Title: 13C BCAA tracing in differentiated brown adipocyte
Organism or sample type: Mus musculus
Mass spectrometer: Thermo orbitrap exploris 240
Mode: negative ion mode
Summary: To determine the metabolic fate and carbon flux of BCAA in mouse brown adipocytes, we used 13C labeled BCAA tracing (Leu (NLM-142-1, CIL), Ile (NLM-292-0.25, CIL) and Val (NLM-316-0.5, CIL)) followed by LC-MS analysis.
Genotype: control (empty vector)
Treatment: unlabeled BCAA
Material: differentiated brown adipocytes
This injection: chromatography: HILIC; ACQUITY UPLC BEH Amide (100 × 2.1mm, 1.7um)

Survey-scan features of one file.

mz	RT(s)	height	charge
217.878	98	9.0e4	-
320.074	98	8.7e4	-
378.910	99	1.1e6	1
190.955	99	8.0e5	-
418.863	99	4.0e5	-
415.120	99	4.0e5	-
255.975	99	3.4e5	-
203.087	99	3.4e5	-
202.093	99	2.2e5	-
384.901	99	1.8e5	-
202.059	99	1.7e5	-
188.937	99	1.6e5	-
188.964	99	1.6e5	-
168.999	99	1.6e5	-
330.975	99	1.4e5	-
316.962	99	1.3e5	-
190.965	99	1.0e5	-
538.922	99	9.9e4	-
426.060	99	9.7e4	-
296.994	99	9.5e4	-
340.952	99	9.3e4	-
326.981	100	1.2e6	1
111.020	100	9.9e5	1
188.957	100	9.4e5	-
193.949	100	9.0e5	1
190.943	100	5.5e5	-
203.074	100	5.5e5	-
366.015	100	2.4e5	-
253.145	100	2.3e5	-
321.989	100	2.3e5	-
202.095	100	2.1e5	-
188.941	100	1.7e5	-
368.012	100	1.6e5	-
614.831	100	1.4e5	1
188.967	100	1.4e5	-
190.938	100	1.2e5	-
190.936	100	1.2e5	-
190.962	100	1.1e5	-
382.937	100	9.1e4	-
293.088	100	8.7e4	-
247.914	100	8.4e4	-
188.946	101	7.9e5	-
289.903	101	4.1e5	-
192.953	101	3.1e5	-
420.860	101	3.1e5	-
416.866	101	3.0e5	1
202.062	101	1.8e5	-
84.009	101	1.5e5	-
300.979	101	1.4e5	-
323.986	101	1.3e5	-
246.959	101	1.1e5	-
80.965	101	9.2e4	-
294.978	101	8.2e4	-
278.088	101	7.8e4	-
202.073	102	1.1e6	-
133.051	102	1.0e6	1
166.051	102	7.5e5	-
351.999	102	3.6e5	1
202.090	102	2.6e5	-
202.065	102	2.1e5	-
115.045	102	2.1e5	-
188.962	102	1.9e5	-
105.989	102	1.5e5	-
113.991	102	1.1e5	-
360.903	102	8.7e4	-
188.947	103	9.0e5	-
190.944	103	5.2e5	-
336.914	103	2.0e5	-
262.884	103	2.0e5	-
274.949	103	1.9e5	-
274.933	103	1.8e5	-
325.007	103	1.8e5	-
323.010	103	1.6e5	-
616.828	103	1.6e5	-
198.017	103	1.2e5	-
167.997	103	8.8e4	-
86.000	103	8.5e4	-
169.027	103	8.0e4	-
249.911	103	7.9e4	-
366.999	104	6.5e5	1
193.072	104	3.7e5	-
250.904	104	2.9e5	-
188.961	104	2.3e5	-
358.007	104	1.3e5	-
186.077	104	1.2e5	-
203.055	104	8.9e4	-
379.994	104	8.4e4	-
87.009	105	6.9e5	-
286.929	105	2.2e5	-
200.018	105	1.5e5	-
225.037	105	1.5e5	-
273.955	105	1.3e5	-
149.046	105	1.5e5	-
356.010	105	1.3e5	-
352.957	105	1.0e5	-
193.026	106	1.2e5	-
257.078	106	1.1e5	-
179.056	108	1.8e5	-
87.009	109	8.6e5	-
122.979	109	1.6e5	-
211.036	110	1.0e5	-
205.087	110	7.7e4	-
109.041	111	1.4e5	-
169.048	111	8.6e4	-
149.061	111	1.1e5	-
278.125	111	1.0e5	-
431.042	111	9.8e4	-
149.046	113	2.6e5	-
143.991	114	2.8e5	-
365.066	115	3.5e5	1
217.003	115	2.0e5	-
239.970	115	9.1e4	-
261.044	115	8.8e4	-
247.059	116	5.0e5	1
343.103	116	1.6e5	-
250.033	116	9.6e4	-
407.146	117	2.5e5	1
240.036	117	1.1e5	-
359.078	117	9.0e4	-
270.083	118	2.0e5	-
118.970	118	8.1e4	-
124.972	119	9.0e5	-
213.017	119	9.0e5	-
243.064	119	5.3e5	-
156.991	119	3.5e5	-
215.014	119	3.3e5	-
116.973	119	3.0e5	-
134.047	119	2.3e5	-
332.059	119	2.1e5	-
202.070	119	2.1e5	-
245.061	119	2.0e5	-
223.020	119	1.7e5	-
169.027	119	1.5e5	-
206.021	119	1.0e5	-
257.080	119	9.4e4	-
183.103	120	7.7e5	-
149.046	120	6.8e5	-
171.103	120	6.2e5	-
101.024	120	4.8e5	-
199.134	120	3.7e5	-
177.077	120	3.5e5	-
309.119	120	2.9e5	-
234.922	120	2.8e5	-
257.103	120	2.2e5	-
405.089	120	1.9e5	-
125.036	120	1.6e5	-
353.110	120	1.6e5	-
195.014	120	1.5e5	-
421.125	120	1.1e5	-
202.066	120	1.1e5	-
184.038	120	1.0e5	-
389.091	120	1.0e5	-
311.902	120	9.6e4	-
237.098	120	9.4e4	-
251.114	120	8.3e4	-
184.938	120	8.0e4	-
143.108	120	7.8e4	-
196.994	120	1.1e6	-
356.103	120	9.8e5	1
267.109	120	9.7e5	1
292.946	120	9.3e5	-
157.087	120	9.1e5	1
135.045	120	6.1e5	-
154.991	120	5.9e5	-
310.902	120	4.8e5	-
270.995	120	4.3e5	-
175.018	120	4.3e5	-
323.086	120	4.2e5	-
161.003	120	4.1e5	-
379.027	120	4.1e5	-
228.984	120	4.1e5	-
227.202	120	4.1e5	-
233.924	120	4.0e5	1
193.018	120	3.8e5	-
319.061	120	3.2e5	-
187.134	120	3.1e5	-
292.892	120	2.3e5	-
211.973	120	2.3e5	-
159.103	120	2.2e5	-
229.108	120	2.2e5	-
156.988	120	2.1e5	-
315.927	120	2.0e5	-
431.316	120	2.0e5	-
227.093	120	1.7e5	-
374.949	120	1.7e5	-
159.066	120	1.6e5	-
483.173	120	1.6e5	-
155.947	120	1.6e5	-
149.025	120	1.5e5	-
447.134	120	1.5e5	-
257.016	120	1.4e5	-
293.946	120	1.4e5	-
379.081	120	1.4e5	-
299.223	120	1.4e5	-
225.113	120	1.3e5	-
316.925	120	1.3e5	-
147.012	120	1.2e5	-
383.107	120	1.2e5	-
257.140	120	1.2e5	-
343.096	120	1.1e5	-
397.037	120	1.0e5	-
256.958	120	1.0e5	-
339.060	120	1.0e5	-
235.082	120	9.9e4	-
154.037	120	9.9e4	-
171.066	120	9.7e4	-
181.087	120	9.7e4	-
408.879	120	9.5e4	-
285.135	120	9.2e4	-
213.150	120	8.4e4	-
177.056	120	7.9e4	-
262.093	120	7.9e4	-
173.957	121	9.0e5	-
340.107	121	8.6e5	-
353.048	121	7.8e5	1
293.176	121	7.8e5	-
148.041	121	6.8e5	-
174.955	121	6.5e5	-
249.113	121	6.1e5	-
199.098	121	4.5e5	-
163.018	121	4.2e5	-
374.894	121	3.9e5	1
151.058	121	3.8e5	-
311.169	121	3.6e5	1
134.047	121	3.5e5	-
85.029	121	3.4e5	-
325.185	121	3.3e5	-
153.982	121	3.1e5	-
80.917	121	3.0e5	-
329.176	121	2.8e5	-
287.089	121	2.8e5	-
194.057	121	2.8e5	-
78.919	121	2.6e5	-
281.249	121	2.6e5	-
117.036	121	2.4e5	-
296.082	121	2.2e5	-
193.026	121	2.2e5	-
419.131	121	2.1e5	-
284.089	121	2.1e5	-
204.981	121	2.1e5	-
297.153	121	2.0e5	-
146.025	121	2.0e5	-
184.029	121	2.0e5	-
265.108	121	2.0e5	-
213.113	121	1.9e5	-
239.023	121	1.8e5	-
161.036	121	1.7e5	-
150.023	121	1.6e5	-
207.082	121	1.6e5	-
201.113	121	1.4e5	-
121.992	121	1.3e5	-
213.088	121	1.3e5	-
299.044	121	1.3e5	-
156.944	121	1.2e5	-
187.098	121	1.1e5	-
194.049	121	1.1e5	-
269.140	121	1.1e5	-
265.148	121	1.1e5	-
297.135	121	1.0e5	-
268.979	121	9.8e4	-
223.028	121	9.7e4	-
269.249	121	9.0e4	-
185.082	121	8.9e4	-
249.098	121	8.6e4	-
127.015	121	8.0e4	-
299.150	121	7.7e4	-
276.030	122	6.0e5	1
164.035	122	4.9e5	-
151.040	122	3.3e5	-
287.044	122	3.2e5	-
275.086	122	3.0e5	-
151.067	122	2.6e5	-
330.902	122	2.2e5	-
129.031	122	1.7e5	-
156.001	122	1.7e5	-
227.165	122	1.3e5	-
237.007	122	1.2e5	-
271.119	122	1.1e5	-
182.046	122	1.1e5	-
250.969	122	1.1e5	-
167.035	122	1.1e5	-
156.999	122	1.1e5	-
151.055	122	1.0e5	-
169.062	122	1.0e5	-
95.025	122	9.2e4	-
243.124	122	9.2e4	-
267.054	122	9.1e4	-
305.172	122	8.2e4	-
156.005	122	8.0e4	-
192.041	122	8.0e4	-
287.114	122	8.0e4	-
297.244	122	7.8e4	-
151.065	123	3.6e5	-
434.861	123	2.0e5	-
207.051	123	1.4e5	-
339.200	123	1.3e5	-
169.087	123	1.1e5	-
370.954	123	1.1e5	-
201.067	123	1.1e5	-
311.044	123	1.1e5	-
194.054	123	9.8e4	-
202.097	123	9.5e4	-
162.077	123	9.2e4	-
190.965	123	9.1e4	-
281.140	123	9.0e4	-
134.993	123	8.8e4	-
348.283	123	8.7e4	-
178.044	123	8.1e4	-
108.013	123	8.0e4	-
243.160	123	7.7e4	-
149.046	124	6.9e5	-
135.945	124	6.1e5	-
215.023	124	5.8e5	-
165.067	124	5.8e5	-
129.014	124	3.7e5	-
215.093	124	2.6e5	-
112.023	124	2.1e5	-
197.082	124	1.7e5	-
474.854	124	1.6e5	-
90.028	124	1.5e5	-
122.979	124	1.4e5	-
355.088	124	1.2e5	-
209.084	124	9.2e4	-
145.014	124	8.3e4	-
239.093	124	8.0e4	-
315.145	124	7.9e4	-
148.062	125	1.0e6	-
221.067	125	8.4e5	1
150.056	125	6.6e5	-
202.073	125	6.3e5	-
281.124	125	4.3e5	-
253.021	125	3.5e5	-
288.951	125	3.2e5	-
260.000	125	2.8e5	-
175.025	125	2.2e5	-
166.062	125	2.1e5	-
175.043	125	1.9e5	-
233.979	125	1.6e5	-
230.024	125	1.5e5	-
196.025	125	1.2e5	-
308.135	125	1.1e5	-
195.051	125	9.4e4	-
187.061	125	8.5e4	-
127.017	126	9.3e5	-
183.087	126	6.3e5	-
396.931	126	4.0e5	-
163.040	126	4.0e5	-
114.936	126	3.3e5	-
137.046	126	3.0e5	-
267.091	126	2.4e5	-
208.083	126	2.4e5	-
226.043	126	2.1e5	-
199.978	126	1.8e5	-
235.182	126	1.5e5	-
336.910	126	1.4e5	-
143.071	126	1.0e5	-
133.996	126	1.0e5	-
158.977	126	8.9e4	-
179.071	126	7.8e4	-
269.212	126	7.7e4	-
72.993	127	5.4e5	-
285.011	127	4.8e5	-
237.062	127	4.2e5	-
347.280	127	4.0e5	-
375.311	127	2.4e5	-
178.051	127	2.3e5	-
233.010	127	2.0e5	-
248.000	127	1.9e5	-
307.047	127	1.8e5	-
152.006	127	1.8e5	-
265.075	127	1.7e5	-
88.040	127	1.4e5	-
116.935	127	1.4e5	-
112.015	127	1.3e5	-
113.036	127	1.3e5	-
126.020	127	1.1e5	-
208.037	127	8.8e4	-
160.974	127	8.1e4	-
253.093	127	7.8e4	-
99.009	127	9.4e5	-
71.014	127	7.7e5	-
414.887	127	3.0e5	-
162.020	127	2.3e5	-
103.040	127	1.6e5	-
412.905	127	1.6e5	-
161.046	127	1.3e5	-
234.976	127	1.1e5	-
275.057	127	1.1e5	-
195.041	127	1.0e5	-
136.991	127	9.9e4	-
295.140	127	9.5e4	-
177.040	128	1.1e6	-
292.977	128	3.0e5	-
103.004	128	2.4e5	-
151.056	128	1.7e5	-
98.025	128	1.6e5	-
430.861	128	1.2e5	-
151.068	128	1.1e5	-
292.192	128	9.8e4	-
74.025	128	7.9e4	-
